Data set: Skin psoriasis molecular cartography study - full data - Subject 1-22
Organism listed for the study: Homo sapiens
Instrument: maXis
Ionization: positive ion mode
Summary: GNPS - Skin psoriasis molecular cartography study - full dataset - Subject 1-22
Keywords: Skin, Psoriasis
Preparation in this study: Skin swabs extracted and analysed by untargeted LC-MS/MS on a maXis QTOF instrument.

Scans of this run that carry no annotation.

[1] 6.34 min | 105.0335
mass       intensity
---------------------
105.0337   100
105.0581   30

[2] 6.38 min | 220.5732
mass       intensity
---------------------
105.0317   44
145.1232   50
147.1129   25
160.9935   34
163.0736   39
164.0805   34
179.0051   40
200.0583   53
200.9903   37
209.0654   100
213.9514   32
215.0206   34
218.0680   54

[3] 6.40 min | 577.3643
mass       intensity
---------------------
85.1077    41
121.0680   48
133.0845   100
146.0947   40
164.1059   43
166.0881   39
178.1220   43
190.1106   44
199.1260   50
211.0737   43
221.1377   49
247.2090   82
254.1508   61
256.8422   42
259.1732   39
272.8777   40
275.1418   41
291.2419   39
297.1711   41
301.1700   39
317.2523   50
317.7021   46
355.2394   43
360.8782   47
365.1377   70
366.1448   47
376.9059   41
391.2020   39
523.3514   81
527.9913   47
571.6915   73
572.0295   46
572.3685   79
573.3487   48
575.3245   53
577.3685   83

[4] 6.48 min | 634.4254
mass       intensity
---------------------
85.1022    25
109.0981   27
117.0903   32
133.0867   26
144.0737   24
149.0578   26
169.1016   27
175.0681   25
177.1096   48
209.1129   28
247.2046   24
248.2056   40
291.2306   32
311.6928   25
318.7375   30
330.7380   25
333.7165   32
353.2525   31
359.2206   28
365.1277   26
389.7298   27
402.7365   32
405.1938   39
432.2787   27
441.3084   32
451.2346   27
456.3203   25
472.2630   26
482.0639   27
563.3298   45
625.9147   62
626.4117   82
626.8452   25
626.9081   64
631.3627   31
634.4310   100

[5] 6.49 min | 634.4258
mass       intensity
---------------------
87.0480    25
102.0722   28
117.0904   23
121.0623   33
124.0752   25
125.0937   26
133.0851   100
139.0783   25
159.1099   23
167.1042   36
175.1103   22
188.9967   23
199.0924   25
208.1295   24
209.1115   28
214.1463   25
221.1327   59
240.0464   24
247.1295   24
247.2073   40
252.1645   24
274.2259   25
291.2342   30
295.1800   22
295.6857   24
302.1783   24
308.7134   22
309.1887   23
415.1910   23
472.3497   25
528.5534   25
597.3555   25
628.3825   35
631.4809   36
632.4142   34
634.4261   29

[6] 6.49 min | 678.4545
mass       intensity
---------------------
133.0900   48
134.0696   55
147.0816   53
155.1403   52
163.0990   48
175.1011   47
183.1100   50
184.0716   49
209.1143   56
225.1587   52
237.1669   77
245.1553   61
251.1711   47
269.1438   47
271.1729   56
273.1505   52
275.1550   56
283.1729   55
291.2348   68
336.2636   55
386.1982   48
403.2076   75
425.3426   48
455.3628   53
457.3404   53
486.3204   55
495.2636   47
502.2574   53
520.3407   47
523.7518   51
613.3561   47
633.4477   52
639.5062   60
669.9535   47
675.3619   59
678.4494   100

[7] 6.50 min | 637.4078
mass       intensity
---------------------
93.0710    48
102.0681   53
121.0688   92
131.0712   52
133.0829   50
137.1322   47
164.1034   46
167.1052   44
171.1008   44
177.1133   65
209.1172   50
221.1454   53
226.1281   44
247.2014   54
264.2029   52
275.0825   51
291.2494   45
293.1309   48
311.7001   45
315.0503   47
324.1624   47
339.2543   60
353.2528   49
371.2655   51
379.2484   55
399.2416   47
543.3029   48
554.2935   46
585.3445   43
625.9016   47
626.4125   69
628.3981   49
634.4208   88
634.9349   64
635.3457   49
635.4203   100

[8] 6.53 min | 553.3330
mass       intensity
---------------------
99.0461    20
125.0954   17
131.0666   15
135.0751   15
152.1121   18
178.1221   15
193.1168   28
227.1246   15
227.1993   71
229.9235   15
245.1397   15
269.2122   15
273.1964   17
274.1798   24
283.2197   29
291.1987   16
292.2024   15
293.2534   17
303.1155   15
309.1791   15
311.1878   16
318.7129   20
344.2502   16
361.6642   18
365.2228   15
369.2305   15
420.2371   16
421.3667   18
497.3198   21
519.3616   15
529.2437   15
535.3299   24
539.4089   29
540.5077   20
551.8230   22
553.3382   100

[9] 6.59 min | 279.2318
mass       intensity
---------------------
97.0637    34
109.0960   45
113.0600   28
121.0972   29
123.1149   25
135.1189   36
149.0245   94
155.1056   23
167.1022   43
169.1219   79
170.0595   30
179.0891   28
181.1209   28
191.0889   35
192.0947   27
216.9686   33
222.1114   49
223.2713   15
233.1875   40
233.2300   38
234.1264   34
234.1842   28
235.1344   32
236.8598   35
237.1812   34
245.0711   32
245.2299   11
245.7999   10
259.2084   23
279.2277   100

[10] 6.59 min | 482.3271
mass       intensity
---------------------
123.0432   9
125.0981   7
155.1105   8
165.0929   8
165.1287   11
173.1533   8
175.1523   12
186.1216   10
187.1129   9
189.1278   7
195.1014   8
213.1147   12
227.2035   9
285.2305   7
293.2090   9
303.0739   8
306.7534   10
309.2864   14
310.3122   100
311.2333   7
311.3109   7
312.3150   15
315.2301   8
322.2431   10
330.1815   8
351.1708   7
353.3012   8
356.2443   7
365.0936   9
366.2386   12
369.6812   10
445.2621   7
448.3296   7
457.1488   8
465.3461   8
482.3233   9

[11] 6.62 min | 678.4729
mass       intensity
---------------------
115.9809   25
155.1428   30
160.1119   25
184.0770   38
189.1279   34
197.1170   27
211.0939   27
224.1306   25
237.1751   28
245.1583   38
247.2074   29
249.2215   30
262.1227   30
266.2294   34
269.1861   29
289.2602   27
291.2279   28
310.2591   33
341.1845   29
342.2061   32
347.1294   27
365.1514   31
373.2945   26
379.1516   30
395.2357   29
437.3984   34
453.3340   50
503.3449   26
549.3246   29
641.4379   28
644.8611   25
645.4014   26
661.3962   50
661.5613   30
675.4470   30
678.4764   100

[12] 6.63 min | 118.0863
mass       intensity
---------------------
79.6947    21
116.1843   28
118.0866   100

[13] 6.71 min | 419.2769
mass       intensity
---------------------
85.1004    14
87.0406    6
105.0296   5
107.0912   9
109.1044   5
133.0885   4
139.0360   4
149.0215   6
163.0759   7
164.0804   5
169.0190   6
169.0474   6
172.0616   7
178.8923   4
199.0699   5
216.9364   5
229.1555   6
235.0826   6
273.1635   7
293.1410   6
293.1887   6
294.1391   6
306.1479   6
313.2039   8
318.6880   7
318.9151   7
334.1598   4
335.1781   5
335.2290   5
335.3346   4
355.2132   4
357.1867   6
357.2544   7
373.1639   7
417.2999   5
419.2780   100

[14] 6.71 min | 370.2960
mass       intensity
---------------------
95.0801    14
99.0777    15
109.1002   32
119.0821   19
121.0646   15
122.0649   13
127.1476   17
133.0871   47
140.9460   10
147.0767   22
155.1403   16
161.0667   20
165.0909   36
166.1009   12
175.1524   13
177.1867   9
212.9726   10
227.1300   100
228.1334   21
234.0717   16
237.0986   18
247.0701   16
247.2139   13
256.1100   16
263.0795   11
271.0779   17
280.1734   11
280.2333   11
285.1433   16
311.2053   20
326.1590   9
337.2412   10
337.3033   9
353.3112   14
368.4172   11
370.3008   19

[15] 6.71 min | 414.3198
mass       intensity
---------------------
89.0643    25
97.0637    21
97.1029    18
99.0837    16
109.0649   18
109.1030   24
121.0631   20
122.0634   18
127.1499   25
133.0816   17
135.0843   30
136.1260   23
139.0782   21
147.0815   21
165.0904   58
166.0973   17
188.0686   23
193.1902   25
220.1780   18
221.1909   17
271.1544   87
272.1569   22
273.1471   17
294.2141   18
301.1044   20
303.1085   18
333.2519   19
341.2322   17
350.6904   23
379.2987   19
393.2148   19
396.2402   18
397.0875   21
397.2911   100
398.3004   67
414.3231   32

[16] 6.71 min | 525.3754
mass       intensity
---------------------
89.0627    40
101.0704   55
105.0785   46
109.0628   51
113.1340   43
127.1476   40
133.1022   43
139.0712   42
145.1016   41
151.1060   43
159.0785   39
159.1248   51
173.0931   40
184.0762   44
185.0790   40
188.1068   56
195.1264   38
227.1264   100
254.1476   52
282.0433   39
283.0926   59
289.2230   58
293.1512   44
299.2377   45
333.2338   39
371.2424   40
421.2197   39
428.7563   40
446.4879   50
471.1880   43
489.3421   44
507.4252   53
508.3759   48
508.4467   50
509.3686   76
525.3729   95

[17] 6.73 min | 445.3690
mass       intensity
---------------------
89.0739    34
97.0637    38
115.0749   35
123.1138   33
131.0825   31
133.0885   37
134.0995   38
146.0597   36
146.9393   37
147.1177   34
161.0944   32
177.1180   32
181.1087   37
185.1385   52
191.1108   34
193.1929   31
209.1315   37
219.2086   33
220.2635   38
269.1781   36
271.2481   33
273.1799   34
274.1896   34
274.2126   39
277.1370   31
282.1869   31
287.2035   52
297.2122   36
317.1567   37
393.2937   34
426.3188   40
435.3096   35
439.1922   44
443.1338   32
443.3422   93
445.3656   100

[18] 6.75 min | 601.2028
mass       intensity
---------------------
89.0589    11
97.1087    10
125.1003   10
131.0870   10
133.0859   29
134.0948   10
173.1009   12
177.1110   12
179.1142   9
187.1373   11
192.1470   11
195.1284   10
201.1339   10
205.0947   11
207.1324   10
213.1175   9
215.1732   10
233.0830   16
251.0606   10
311.1911   9
317.1601   10
342.3162   10
383.2967   11
397.2141   9
412.1945   10
415.2467   15
416.2556   18
422.5179   10
476.1286   10
479.1645   37
519.3748   12
533.8173   10
548.4067   12
583.4745   11
593.3068   11
601.2039   100

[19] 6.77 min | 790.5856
mass       intensity
---------------------
93.0690    15
97.0970    16
111.1194   17
113.1445   14
125.1314   18
133.0830   29
134.0902   15
141.0875   15
177.1125   15
185.1194   17
201.1367   15
239.1199   15
243.0957   23
249.0612   15
262.0324   16
263.2405   16
271.2643   19
301.1628   14
333.2009   23
343.1221   14
351.1780   16
364.4403   16
387.1438   19
388.2554   14
425.2929   17
449.2559   16
455.3022   14
478.9740   19
483.3521   16
491.2436   19
493.3242   18
519.3112   14
664.7912   15
769.9204   15
773.5471   32
790.5917   100

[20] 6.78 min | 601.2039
mass       intensity
---------------------
93.0729    14
99.0875    16
102.0620   14
123.0762   14
124.0840   18
131.0710   14
133.0884   13
163.0760   17
171.1032   16
192.0891   14
209.1141   15
213.0943   16
213.1146   18
222.1231   15
233.0830   39
249.1114   19
269.1565   17
270.2339   16
291.0784   15
361.2594   14
381.0956   40
383.2694   14
389.2706   14
395.2275   19
399.1657   15
407.3052   14
409.1287   17
415.2310   14
440.2423   16
479.1630   23
503.3223   14
594.4160   14
598.4019   17
599.2435   16
599.5014   17
601.2076   100

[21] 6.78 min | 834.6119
mass       intensity
---------------------
85.0765    14
89.0570    16
133.0873   36
155.0684   12
159.1247   16
163.0760   12
177.1181   24
184.0741   14
208.1350   13
215.1451   15
221.1405   21
227.1274   20
231.1397   13
265.1502   12
266.1676   14
272.2671   17
279.1759   16
285.1833   13
289.2430   12
293.1782   13
335.7058   14
344.2277   12
361.1801   13
379.2287   15
439.2751   20
453.7884   17
466.3370   13
472.2282   14
482.2383   13
537.3367   13
591.4052   13
645.4211   16
760.6978   13
796.5241   15
817.5640   14
834.6104   100

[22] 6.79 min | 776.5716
mass       intensity
---------------------
97.1029    11
113.0600   11
126.0963   13
133.0853   25
161.1424   11
164.0448   11
167.1068   12
173.0383   12
187.1102   13
187.1483   11
209.1517   11
211.0940   11
213.2280   12
219.1204   12
221.1496   15
224.1277   10
241.1225   13
282.1502   11
293.2398   12
294.3063   10
321.1878   12
414.2558   11
435.1978   11
441.3405   11
465.1662   10
480.0280   11
503.3094   11
567.3290   12
581.3593   11
614.9030   10
627.4629   13
675.4064   12
677.1814   10
758.4413   11
774.5562   12
776.5728   100

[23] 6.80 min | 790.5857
mass       intensity
---------------------
97.1037    22
113.1326   40
122.1123   24
133.0852   25
135.1074   20
137.0973   23
139.1134   21
148.1201   21
151.0523   21
191.0877   21
191.1069   29
227.2347   20
250.1639   19
251.1207   21
261.0361   21
263.1602   20
297.1369   22
320.3297   20
359.2185   20
433.3062   22
449.3280   20
465.4064   23
467.3426   19
470.1790   21
491.2737   20
568.4091   28
631.3231   20
639.3805   20
719.5214   21
738.4117   21
738.4766   19
755.4058   19
775.3752   20
781.0929   22
788.4728   23
790.5864   100

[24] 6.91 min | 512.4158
mass       intensity
---------------------
95.0842    46
103.0790   49
104.1129   52
111.0777   42
119.1062   63
123.0412   35
133.0841   41
135.1076   52
143.1068   46
177.1107   84
184.0715   39
185.0765   49
198.9889   41
199.1067   51
237.1663   39
241.1752   36
247.1048   35
255.1759   40
300.2465   35
306.1449   38
324.1306   43
353.2756   35
380.6865   54
390.1505   36
428.3618   36
457.3366   37
459.3582   37
467.7386   54
480.3291   35
495.3186   40
495.3806   73
496.3633   37
506.3517   40
509.3982   40
510.3892   100
512.4094   77

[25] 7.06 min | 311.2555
mass       intensity
---------------------
97.1030    15
99.0778    21
109.1087   12
135.1145   21
141.0925   17
145.0946   6
153.0847   10
153.1216   17
163.0966   25
165.0906   20
175.1631   18
175.9876   5
182.1108   6
182.1591   16
213.1585   14
218.8911   2
231.1734   16
247.2423   17
254.2050   15
266.8172   12
276.1653   11
293.1924   15
293.2162   13
293.2537   20
294.2452   16
295.2418   26
311.2547   100

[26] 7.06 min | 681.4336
mass       intensity
---------------------
93.0903    34
103.0406   32
103.0769   31
123.0434   33
137.1324   39
158.9671   26
175.0815   30
177.1155   28
198.0953   29
201.0976   26
215.1309   33
218.2063   41
221.1143   32
221.1375   29
227.2308   28
263.1830   27
264.2063   26
265.1928   27
319.2316   28
353.2531   28
363.2958   27
427.3132   30
490.3140   44
491.3006   48
493.3577   33
494.3545   28
503.3137   34
521.3801   27
602.3437   32
634.2641   29
636.3586   26
660.4377   32
679.3903   52
679.4053   34
679.4479   38
681.4382   100

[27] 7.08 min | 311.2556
mass       intensity
---------------------
95.0871    27
138.0979   17
145.9700   27
148.8252   3
149.0557   24
183.1102   21
209.1089   14
218.8706   21
237.1081   14
247.2392   23
257.0529   24
287.7378   30
294.3135   19
297.7029   11
311.2582   100

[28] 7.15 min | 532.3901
mass       intensity
---------------------
95.0841    20
111.1217   18
154.1022   16
173.0881   18
177.1144   15
178.1169   16
182.1564   16
189.1636   38
197.2205   19
217.1387   16
235.1316   15
238.1591   17
245.1561   18
251.1461   18
267.1720   15
270.2017   20
283.2635   21
308.2249   15
315.2023   16
321.2451   18
327.1978   16
328.0469   15
351.2867   16
401.2464   16
435.3670   27
449.0334   16
469.3372   19
474.2660   20
481.8201   17
512.3536   25
515.3484   17
529.3471   32
529.4500   16
530.1226   23
530.3567   49
532.3893   100

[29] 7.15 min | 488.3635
mass       intensity
---------------------
85.0638    7
95.0492    9
111.1175   10
124.9916   10
145.1018   7
169.0838   9
177.1631   10
183.1043   9
193.1241   10
197.0921   10
203.1835   9
207.2014   9
230.0986   9
250.0226   12
253.0114   12
258.1632   7
259.1777   10
279.2262   9
299.2621   9
328.2846   11
331.2557   8
349.7087   8
350.8472   10
373.0990   10
379.1907   9
387.0702   8
391.3436   8
430.1574   14
445.3298   8
450.3613   8
451.3448   10
466.5525   8
473.3512   9
481.9074   9
486.3928   12
488.3655   100

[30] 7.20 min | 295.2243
mass       intensity
---------------------
99.0778    62
137.0974   76
171.1347   100
193.0936   65
223.1320   87
247.9523   76
251.1586   52
261.2547   62
276.2610   59
279.2361   79

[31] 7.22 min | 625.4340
mass       intensity
---------------------
105.0419   54
123.0830   43
133.0871   67
151.1501   44
153.0945   43
163.0742   100
164.0806   57
175.1157   58
180.1043   42
197.0948   40
197.1255   65
197.2260   40
231.1794   44
249.1683   53
259.1318   48
281.1928   44
291.1976   45
311.2336   51
317.1747   44
375.2947   47
377.2536   41
381.3448   53
385.2769   47
409.1389   44
419.3353   57
435.3281   57
445.3675   56
453.3319   43
545.4078   58
571.3849   58
577.6412   48
593.3961   41
597.8194   51
600.3691   44
623.4009   50
623.4485   44

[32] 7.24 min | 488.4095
mass       intensity
---------------------
99.0817    9
110.0992   9
111.0797   29
125.0915   14
147.1153   13
153.1289   14
158.0829   9
168.1517   15
226.1381   10
233.1420   13
254.1636   9
256.2087   12
259.1381   12
259.2021   11
265.2055   14
271.1500   13
310.2522   11
330.9805   14
348.2897   10
355.2058   9
356.3382   10
368.3372   9
370.7945   12
398.2730   12
410.3121   9
439.7466   10
440.1886   10
457.3191   11
469.3437   10
470.3428   19
471.2702   10
471.3422   11
473.3785   11
486.3323   11
486.3818   18
488.4095   100

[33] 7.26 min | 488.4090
mass       intensity
---------------------
89.0571    12
95.0860    13
101.0624   10
121.0710   13
133.0862   10
140.0670   11
144.1096   14
147.1153   9
149.1283   11
158.0799   18
159.1159   14
183.0938   10
183.1154   10
220.1780   9
242.1669   9
260.1471   29
263.0860   11
273.2654   9
279.0931   10
311.2228   10
327.2550   10
357.2431   11
367.2734   9
384.3524   11
385.3599   9
389.1494   10
407.0087   10
407.3055   11
410.3684   14
414.2031   10
469.3318   23
475.3051   10
483.8159   10
486.1230   10
486.3861   12
488.4096   100

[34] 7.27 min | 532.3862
mass       intensity
---------------------
104.0691   39
125.0626   35
127.0378   31
134.0903   42
137.0996   31
143.1019   48
149.0967   30
171.0851   37
187.1102   43
191.1839   31
213.1077   38
225.1556   40
233.0782   33
233.1268   38
245.1327   33
245.1615   49
261.1067   30
261.1549   41
266.2035   37
271.1728   33
323.2289   46
337.1062   41
346.6888   42
349.1807   33
375.2097   37
395.7735   37
397.7375   39
406.2631   33
433.9420   29
443.3640   39
457.3403   37
478.3829   37
495.3666   35
499.3345   43
502.7029   58
532.3897   100

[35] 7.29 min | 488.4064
mass       intensity
---------------------
85.0968    12
123.1161   16
133.0954   15
141.0924   12
145.0969   19
153.0871   13
157.0877   13
164.1518   23
172.1216   13
175.1615   20
177.1630   12
190.1628   13
191.1400   12
197.0557   18
213.0713   14
215.1045   16
235.1620   18
257.1898   14
265.1894   14
293.2195   13
305.2826   15
335.2620   15
341.0488   19
367.3345   17
373.2793   13
408.3093   14
411.3518   18
453.3022   18
469.3217   13
470.2049   17
471.3091   15
485.2032   13
485.3040   18
486.1151   14
486.8336   14
488.4037   100

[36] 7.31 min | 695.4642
mass       intensity
---------------------
109.0837   99
110.1034   63
113.0939   89
140.0694   74
149.1283   81
159.0798   69
221.9545   69
223.0250   62
227.1330   69
233.1512   64
245.1460   74
257.1132   80
265.1602   61
309.2726   68
364.2472   64
366.2380   61
381.2682   74
415.2339   62
416.2400   64
423.2420   63
423.2706   82
433.3130   69
452.2869   70
521.3670   62
534.3003   79
535.3485   67
633.4119   62
643.4386   61
645.3966   64
661.4952   69
676.4316   80
684.8542   63
692.4210   100
693.3395   86
693.4497   85
693.4883   70

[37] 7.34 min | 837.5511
mass       intensity
---------------------
89.0589    62
151.1158   59
166.0983   56
176.0744   38
227.1496   40
274.9440   44
281.2459   43
289.1013   45
309.2900   47
317.2382   57
341.2469   43
343.2144   38
363.2651   54
379.2329   38
397.3847   49
407.2333   38
409.3422   48
423.2377   38
448.2035   43
452.3712   49
503.2781   42
515.2199   40
533.3218   40
537.2634   44
539.3113   43
592.4323   44
599.3121   48
607.3523   40
713.5112   49
775.4691   38
798.4391   46
834.4269   43
834.4765   41
834.5376   48
835.5277   65
837.5450   100

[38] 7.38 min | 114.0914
mass       intensity
---------------------
97.0657    18
114.0909   100

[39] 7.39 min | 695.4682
mass       intensity
---------------------
135.1421   42
139.1111   34
147.0623   34
165.0879   58
171.1059   34
175.0366   34
177.1021   47
181.1194   41
183.1154   37
187.1102   41
191.0217   42
203.1366   33
209.1546   32
221.1584   37
227.1320   58
241.1564   33
273.1405   37
327.2226   40
345.2245   33
347.2739   34
363.1628   37
381.2370   36
382.2352   38
389.2631   37
392.2575   38
439.3672   33
443.1841   34
491.2647   37
528.3111   33
535.3069   38
538.3745   34
676.3021   41
692.4308   51
692.4739   67
693.4662   70
695.4638   100

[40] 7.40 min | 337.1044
mass       intensity
---------------------
101.0544   24
149.1283   28
175.1129   22
177.1100   32
202.1051   5
207.0611   33
241.2027   23
255.8905   16
256.2596   34
256.9060   13
270.2276   23
271.1663   24
279.1230   22
283.1745   29
329.1890   17
335.1818   47
335.2619   17
337.1076   100
